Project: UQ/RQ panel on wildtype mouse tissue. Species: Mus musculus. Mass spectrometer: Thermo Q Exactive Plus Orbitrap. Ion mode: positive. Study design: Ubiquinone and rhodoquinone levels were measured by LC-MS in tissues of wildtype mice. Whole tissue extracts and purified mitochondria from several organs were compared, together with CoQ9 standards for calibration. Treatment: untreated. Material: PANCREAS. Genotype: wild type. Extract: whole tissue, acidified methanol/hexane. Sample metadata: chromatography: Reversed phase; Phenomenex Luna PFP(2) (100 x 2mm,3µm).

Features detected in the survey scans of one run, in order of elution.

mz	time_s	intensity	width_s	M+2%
861.547	644	2.5e4	1	-
834.496	644	1.8e4	3	-
820.443	644	2.5e4	2	-
846.453	644	1.5e4	8	-
834.619	644	1.4e4	2	-
910.548	645	2.3e4	25	-
798.536	645	1.5e4	5	-
843.447	645	1.4e4	7	-
724.796	645	3.2e4	5	-
889.579	645	2.7e4	6	-
861.536	645	2.7e4	3	-
803.462	645	2.2e4	6	-
892.465	645	1.4e4	2	-
843.666	645	2.0e4	9	-
780.562	645	1.6e4	4	-
856.434	645	1.5e4	1	-
835.504	646	1.4e4	1	-
808.463	646	2.9e4	4	-
864.447	646	1.5e4	4	-
819.594	646	2.8e4	25	-
844.610	646	1.9e4	9	-
890.620	646	2.0e4	10	-
826.471	646	1.7e4	2	-
844.465	646	1.7e4	8	-
862.542	647	1.9e4	3	-
678.480	647	1.5e4	1	-
839.634	647	3.0e4	1	-
820.451	647	2.7e4	2	-
882.508	647	2.2e4	2	-
805.491	647	1.6e4	3	-
720.598	647	3.0e4	2	-
756.561	647	2.6e4	9	-
754.539	647	1.5e4	2	-
797.527	647	3.3e4	6	-
785.601	647	2.6e4	6	-
720.584	647	2.5e4	3	-
766.769	647	1.5e4	2	-
882.516	647	1.5e4	1	-
823.455	647	1.5e4	7	-
834.604	647	2.1e4	4	-
907.531	647	2.0e4	11	-
805.478	647	1.6e4	2	-
806.567	648	1.6e4	2	-
648.495	648	1.5e4	32	-
815.664	648	4.0e4	4	-
772.626	648	1.5e4	1	-
847.453	648	1.4e4	2	-
633.524	648	1.8e4	7	-
780.451	648	1.5e4	2	-
804.470	648	2.7e4	2	-
839.626	648	2.5e4	1	-
814.519	648	2.0e4	4	-
730.574	648	2.4e4	30	-
834.614	648	1.6e4	1	-
809.483	648	1.5e4	7	-
844.467	648	1.4e4	1	-
911.557	648	1.5e4	4	-
878.586	649	3.4e4	9	-
830.475	649	2.0e4	1	-
736.546	649	4.2e4	1	-
815.672	649	3.9e4	1	-
889.573	649	2.7e4	10	-
754.534	649	2.4e4	3	-
737.530	649	1.9e4	1	-
732.565	649	1.4e4	2	-
806.570	650	1.7e4	2	-
846.617	650	1.4e4	18	-
861.536	650	2.1e4	4	-
826.460	650	1.8e4	2	-
908.531	650	1.5e4	3	-
862.552	650	2.6e4	8	-
720.580	650	2.2e4	13	-
805.493	650	1.6e4	1	-
856.481	650	1.4e4	3	-
724.259	651	3.8e4	5	-
906.598	651	2.1e4	2	-
877.572	651	2.5e4	3	-
830.478	651	2.0e4	2	-
844.612	651	1.9e4	14	-
797.538	651	2.4e4	3	-
720.599	651	2.3e4	1	-
834.603	651	1.8e4	9	-
890.608	652	1.5e4	2	-
757.558	652	1.4e4	8	-
822.440	652	2.7e4	1	-
809.482	652	1.8e4	5	-
875.496	652	1.6e4	3	-
850.466	652	2.4e4	2	-
906.617	652	2.1e4	2	-
724.736	652	3.0e4	2	-
802.445	652	2.8e4	1	-
803.461	652	2.0e4	5	-
806.449	652	2.0e4	1	-
737.535	652	1.8e4	6	-
773.523	653	3.2e4	10	-
724.259	653	3.6e4	2	-
804.468	653	2.8e4	2	-
826.474	653	1.7e4	3	-
864.441	653	1.5e4	4	-
844.461	653	1.9e4	7	-
891.465	653	1.8e4	21	-
725.799	653	2.0e4	2	-
805.467	653	2.0e4	4	-
882.509	653	1.9e4	12	-
877.557	653	1.8e4	1	-
856.460	654	1.5e4	2	-
649.516	654	2.8e4	19	-
802.632	654	2.3e4	8	-
787.493	654	2.2e4	6	-
766.828	654	2.0e4	3	-
839.636	654	3.0e4	3	-
846.453	654	2.4e4	5	-
785.596	654	2.3e4	5	-
939.470	654	1.4e4	12	-
862.535	654	1.7e4	1	-
877.572	655	2.1e4	2	-
796.550	655	4.2e4	5	-
906.602	655	2.4e4	3	-
797.544	655	2.2e4	1	-
613.520	655	1.5e4	17	-
842.451	655	2.5e4	4	-
826.452	655	2.1e4	2	-
847.454	655	1.5e4	2	-
880.498	655	2.1e4	6	-
797.534	655	1.9e4	3	-
724.797	655	4.1e4	18	-
720.595	655	2.3e4	2	-
906.599	655	1.7e4	2	-
828.471	656	2.0e4	1	-
807.458	656	2.6e4	2	-
828.484	656	1.8e4	1	-
724.260	656	3.8e4	6	-
773.541	656	3.3e4	7	-
883.540	656	1.9e4	1	-
942.477	656	1.8e4	5	-
803.470	656	1.6e4	2	-
826.466	657	2.2e4	2	-
800.458	657	2.5e4	3	-
856.452	657	1.6e4	1	-
816.432	657	2.8e4	1	-
890.461	657	2.2e4	3	-
785.605	657	2.0e4	2	-
889.563	657	2.5e4	3	-
943.477	657	1.9e4	3	-
864.444	657	1.7e4	3	-
742.260	657	1.6e4	2	-
802.445	657	2.6e4	2	-
724.736	658	3.1e4	2	-
843.456	658	1.7e4	13	-
866.446	658	3.1e4	11	-
862.538	658	2.3e4	2	-
860.544	658	3.1e4	2	-
894.467	658	2.7e4	6	-
818.434	658	2.1e4	5	-
883.512	658	1.5e4	1	-
783.435	658	2.7e4	2	-
841.439	658	1.8e4	24	-
801.461	658	1.9e4	8	-
755.538	659	1.9e4	2	-
844.458	659	2.5e4	5	-
817.433	659	2.6e4	4	-
941.477	659	2.6e4	14	-
796.434	659	2.0e4	5	-
820.441	659	3.6e4	17	-
819.443	659	2.6e4	10	-
831.463	659	2.5e4	9	-
868.456	659	1.9e4	11	-
845.459	659	2.4e4	10	-
766.829	659	1.7e4	2	-
846.458	659	4.0e4	10	-
816.421	659	3.2e4	3	-
881.509	659	2.4e4	32	-
944.488	659	2.0e4	4	-
830.460	659	3.8e4	7	-
783.437	659	3.6e4	5	-
889.576	659	2.2e4	1	-
896.472	660	1.5e4	5	-
844.451	660	2.4e4	5	-
843.447	660	2.3e4	5	-
834.463	660	1.9e4	4	-
779.561	660	4.1e4	6	-
796.444	660	2.2e4	2	-
851.472	660	1.9e4	9	-
772.422	660	1.9e4	1	-
883.522	660	1.8e4	6	-
945.479	660	1.7e4	5	-
862.538	660	2.4e4	4	-
895.465	660	1.8e4	7	-
814.517	660	1.6e4	1	-
773.435	660	2.6e4	4	-
889.561	660	1.7e4	1	-
766.829	660	1.6e4	1	-
894.463	661	3.7e4	2	-
878.588	661	2.5e4	6	-
833.459	661	2.2e4	5	-
784.460	661	1.7e4	6	-
882.511	661	1.9e4	3	-
829.494	661	1.4e4	1	-
943.480	661	3.1e4	7	-
736.570	661	2.8e4	1	-
